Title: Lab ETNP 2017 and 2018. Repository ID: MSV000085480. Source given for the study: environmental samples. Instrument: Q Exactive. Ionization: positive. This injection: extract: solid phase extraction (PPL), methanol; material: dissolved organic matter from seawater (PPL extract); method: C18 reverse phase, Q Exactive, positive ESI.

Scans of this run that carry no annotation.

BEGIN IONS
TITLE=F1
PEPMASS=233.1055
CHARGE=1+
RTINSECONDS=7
233.1042 100
215.0882 6
207.0172 7
193.0024 24
191.0230 4
189.0066 7
183.0175 4
174.9913 23
173.0291 6
165.0064 4
150.9912 4
150.9688 6
149.0118 3
145.0346 5
134.9964 16
132.9580 7
119.0191 4
119.0014 4
116.9860 11
109.0047 3
98.9752 8
84.9596 6
END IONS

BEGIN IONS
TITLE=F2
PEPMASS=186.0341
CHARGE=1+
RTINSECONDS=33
181.0278 78
163.0172 66
162.0428 7
145.0352 5
144.0323 36
139.0269 28
139.0177 13
134.9965 25
121.0164 100
120.0198 5
119.0191 4
116.9859 16
103.0059 10
98.9754 11
84.9598 9
END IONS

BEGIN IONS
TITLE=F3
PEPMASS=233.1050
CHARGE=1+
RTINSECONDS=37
233.1051 55
209.9561 8
164.9207 100
104.9924 10
96.9219 46
90.9767 18
82.9451 15
80.9481 53
END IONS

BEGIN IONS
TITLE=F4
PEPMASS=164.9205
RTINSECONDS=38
164.9205 15
160.0455 17
142.0349 100
137.0295 17
124.0242 5
119.0190 64
101.0251 6
101.0083 7
END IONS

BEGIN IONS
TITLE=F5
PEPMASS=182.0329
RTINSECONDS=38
159.0172 12
141.0065 10
136.0011 100
117.9905 93
99.9798 6
82.9451 8
80.9480 8
END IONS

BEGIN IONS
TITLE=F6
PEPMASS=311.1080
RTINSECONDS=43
245.0672 100
227.0566 84
179.0262 68
161.0155 42
82.9451 8
80.9480 23
END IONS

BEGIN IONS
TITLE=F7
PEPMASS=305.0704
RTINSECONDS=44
245.0672 49
239.0297 100
227.0566 37
221.0191 79
179.0261 76
172.9886 34
164.9206 9
161.0156 37
154.9779 26
82.9450 15
80.9480 28
END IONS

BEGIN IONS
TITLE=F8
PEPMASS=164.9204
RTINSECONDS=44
164.9206 88
160.0455 18
142.0350 100
137.0295 18
124.0243 5
119.0190 66
101.0251 9
101.0083 7
100.0244 5
END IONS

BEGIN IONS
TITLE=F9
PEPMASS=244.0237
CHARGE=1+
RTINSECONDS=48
221.0077 8
202.9970 13
197.9917 100
179.9811 84
118.0349 12
100.0243 35
82.0139 6
END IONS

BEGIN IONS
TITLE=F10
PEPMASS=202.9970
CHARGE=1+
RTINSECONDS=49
197.9917 100
179.9810 79
162.0071 11
156.9969 35
147.9914 18
118.0349 32
100.0243 81
84.9597 10
82.0140 12
END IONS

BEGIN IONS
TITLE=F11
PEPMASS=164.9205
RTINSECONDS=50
164.9205 62
160.0456 21
142.0350 100
137.0295 18
124.0242 5
119.0190 65
101.0251 17
101.0084 7
100.0243 8
89.0223 4
END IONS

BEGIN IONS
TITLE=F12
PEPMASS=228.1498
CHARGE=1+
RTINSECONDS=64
215.9985 18
211.1233 18
210.1491 38
210.1127 39
204.9681 27
187.0232 28
186.9565 52
184.1123 57
181.9504 100
163.9641 21
163.9405 99
148.0186 42
146.9618 64
128.9509 37
123.9456 23
118.9673 17
116.9861 15
105.9350 37
88.0217 47
84.9598 19
END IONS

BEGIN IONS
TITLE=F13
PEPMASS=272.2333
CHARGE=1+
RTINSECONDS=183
227.1758 100
209.1651 27
100.1122 52
END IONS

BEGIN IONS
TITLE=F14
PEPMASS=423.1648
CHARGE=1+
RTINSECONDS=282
423.1687 100
405.1582 39
405.1161 18
387.1442 27
377.1613 19
369.1340 14
359.1502 31
341.1393 29
331.1544 17
323.1279 14
313.1441 30
299.1280 20
295.1334 15
285.1115 17
281.1169 18
271.1327 17
253.1221 15
225.1272 19
215.1068 14
211.1117 16
197.0964 15
145.1013 14
END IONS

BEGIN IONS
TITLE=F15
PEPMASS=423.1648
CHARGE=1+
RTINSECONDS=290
423.1679 100
406.1556 16
405.1569 44
405.1158 18
387.1413 36
377.1612 23
369.1345 17
359.1500 44
341.1395 35
323.1283 16
313.1439 29
299.1280 16
295.1330 20
285.1137 17
281.1180 16
267.1385 16
253.1225 15
241.1227 17
229.1225 14
225.1273 18
187.1118 18
123.0806 16
END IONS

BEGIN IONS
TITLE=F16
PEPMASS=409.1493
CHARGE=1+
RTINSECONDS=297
409.1440 100
391.1777 24
391.1340 44
373.1678 25
373.1262 31
363.1445 28
355.1565 20
345.1707 24
345.1342 39
327.1599 20
327.1236 26
317.1367 21
301.1436 17
299.1649 17
299.1281 33
285.1491 18
281.1539 17
253.1222 18
241.1228 20
211.1119 18
173.0966 17
87.0444 18
END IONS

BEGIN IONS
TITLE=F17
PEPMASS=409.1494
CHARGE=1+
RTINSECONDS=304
409.1435 100
391.1836 32
391.1326 41
373.1711 32
373.1224 29
363.1420 26
355.1552 20
345.1712 26
345.1335 44
327.1598 21
327.1229 29
317.1389 25
309.1485 20
299.1284 35
285.1491 22
281.1176 20
271.1326 24
241.1232 18
239.1072 20
229.1229 17
225.1278 17
157.1016 20
END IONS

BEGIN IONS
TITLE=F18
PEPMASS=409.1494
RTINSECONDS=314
391.1840 66
391.1306 100
373.1650 75
373.1231 52
363.1443 68
355.1545 42
345.1671 65
345.1328 74
327.1599 88
327.1228 50
317.1386 55
299.1290 53
285.1485 42
285.1124 55
283.1331 42
271.1339 56
267.1378 42
257.1180 47
229.1227 44
187.1125 44
173.0965 42
89.0599 44
END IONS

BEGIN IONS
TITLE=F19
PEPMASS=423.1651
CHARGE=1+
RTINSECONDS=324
423.1602 100
405.1519 53
387.1834 24
387.1403 32
377.1583 26
359.1495 51
341.1741 34
341.1421 31
331.1541 23
323.1655 18
313.1439 36
299.1281 19
285.1502 18
271.1329 17
267.1384 17
257.1169 17
255.1389 17
225.1275 21
215.1076 17
213.1282 17
157.1013 17
107.0858 16
END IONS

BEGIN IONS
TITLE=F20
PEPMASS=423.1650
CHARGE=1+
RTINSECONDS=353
405.2023 83
405.1539 100
387.1853 90
377.1586 50
369.1716 53
359.1862 61
359.1494 69
341.1763 70
341.1365 52
313.1821 51
313.1440 58
299.1645 48
271.1331 46
267.1380 50
253.1232 59
243.1378 53
161.0964 57
159.0811 46
157.1017 60
133.1015 48
109.0653 49
107.0856 46
END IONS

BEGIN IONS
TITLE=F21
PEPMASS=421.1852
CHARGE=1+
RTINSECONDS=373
421.1896 100
403.1751 28
385.1645 22
375.1821 15
361.1670 12
357.1702 27
339.1592 23
329.1741 11
315.1605 13
311.1647 15
297.1483 12
283.1689 12
283.1361 11
269.1550 14
211.1125 12
187.1122 11
183.1171 11
173.0966 12
131.0860 12
123.0808 15
119.0857 12
81.0703 12
END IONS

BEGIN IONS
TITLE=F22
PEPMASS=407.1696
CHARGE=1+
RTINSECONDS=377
407.1648 100
389.1981 13
389.1563 30
371.1906 19
371.1482 19
361.1656 15
345.1684 12
343.1915 13
343.1548 19
325.1440 12
315.1599 11
297.1491 13
283.1333 14
269.1540 13
255.1384 12
187.1118 15
161.0958 12
157.1009 11
133.0863 13
121.1013 10
119.0857 14
89.0598 21
END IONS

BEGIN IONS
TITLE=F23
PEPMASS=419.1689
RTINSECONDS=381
419.1665 100
401.1963 10
401.1522 14
383.1479 9
378.1559 6
373.1633 10
357.1674 7
355.1896 9
355.1524 7
341.1373 6
337.1435 6
327.1576 6
295.1655 6
171.1170 6
157.1011 6
149.0959 6
145.1014 6
119.0854 6
109.0643 6
107.0854 6
95.0490 6
81.0699 7
END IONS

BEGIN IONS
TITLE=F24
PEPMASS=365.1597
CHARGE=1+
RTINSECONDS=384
365.1572 100
347.1859 57
347.1490 66
329.1759 46
329.1381 43
319.1543 47
311.1653 24
305.1378 23
301.1801 48
301.1438 57
287.1283 25
283.1701 43
283.1331 24
273.1491 32
259.1331 30
255.1398 29
203.1068 24
199.1124 29
171.1165 28
159.1171 24
157.1016 26
107.0855 24
END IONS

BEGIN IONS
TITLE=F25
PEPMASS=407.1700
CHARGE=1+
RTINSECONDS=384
407.1669 100
389.1973 17
389.1531 28
371.1839 21
371.1469 20
361.1650 18
353.1758 11
343.1868 22
343.1552 29
325.1805 14
325.1432 17
315.1590 15
297.1489 17
283.1704 13
283.1335 19
269.1542 17
255.1392 14
229.1227 12
173.0966 11
171.1171 15
133.1016 16
107.0857 13
END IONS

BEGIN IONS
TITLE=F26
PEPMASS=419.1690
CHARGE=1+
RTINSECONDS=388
419.1657 100
401.2027 13
401.1490 15
383.1862 7
383.1448 6
375.1759 6
355.1895 9
355.1532 10
337.1779 6
309.1832 6
309.1482 6
295.1685 7
269.1523 6
267.1357 6
199.1118 5
175.1115 5
171.1165 8
157.1010 6
145.1014 6
123.0800 6
121.1010 6
81.0699 5
END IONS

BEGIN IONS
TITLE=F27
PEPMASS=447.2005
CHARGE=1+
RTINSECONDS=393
447.2045 100
429.1891 23
383.1855 23
365.1744 11
337.1804 12
323.1652 13
295.1705 12
225.1271 11
221.1334 14
187.1120 11
185.1330 11
161.0973 11
157.1008 14
145.1013 20
133.1012 17
123.0804 14
121.1010 17
109.0649 15
107.0857 13
95.0855 19
93.0699 17
83.0492 13
END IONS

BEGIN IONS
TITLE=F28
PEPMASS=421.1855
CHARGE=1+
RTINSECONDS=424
421.1820 100
403.2158 11
403.1735 17
385.2029 10
385.1639 15
375.1800 16
367.1923 12
357.2071 19
357.1688 11
343.1548 11
339.1946 11
339.1568 13
315.1585 11
197.1333 10
171.1170 16
159.1172 10
145.1012 14
133.0858 10
119.0857 11
95.0856 11
89.0599 13
81.0702 12
END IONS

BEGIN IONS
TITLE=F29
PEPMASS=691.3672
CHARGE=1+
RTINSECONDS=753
691.3678 100
599.3071 3
571.4149 13
88.9464 2
77.8867 2
END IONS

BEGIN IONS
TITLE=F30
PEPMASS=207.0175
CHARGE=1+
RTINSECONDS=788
184.0016 16
165.9910 7
156.9908 11
133.9747 42
116.9720 8
115.9641 100
END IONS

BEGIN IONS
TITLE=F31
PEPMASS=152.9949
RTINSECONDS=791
152.9950 5
140.9755 14
135.9701 22
130.0167 5
129.9790 33
118.9673 5
117.9595 36
115.9642 7
112.0179 43
111.9684 62
111.0204 7
109.0194 5
101.0114 11
100.0142 36
98.0175 11
98.0073 50
97.0096 8
89.0020 100
88.9524 14
88.0043 14
79.9965 9
END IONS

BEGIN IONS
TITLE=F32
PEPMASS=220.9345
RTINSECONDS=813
193.1224 4
179.1067 5
175.1120 5
165.0545 10
161.0962 12
137.0596 8
90.9767 100
END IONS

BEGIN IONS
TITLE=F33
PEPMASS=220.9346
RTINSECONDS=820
193.1222 5
179.1070 6
175.1118 4
165.0543 10
161.0963 10
137.0598 8
90.9767 100
END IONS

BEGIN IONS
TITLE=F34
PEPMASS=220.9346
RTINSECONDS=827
193.1225 4
179.1068 4
175.1124 5
165.0547 9
161.0961 11
137.0599 8
90.9767 100
END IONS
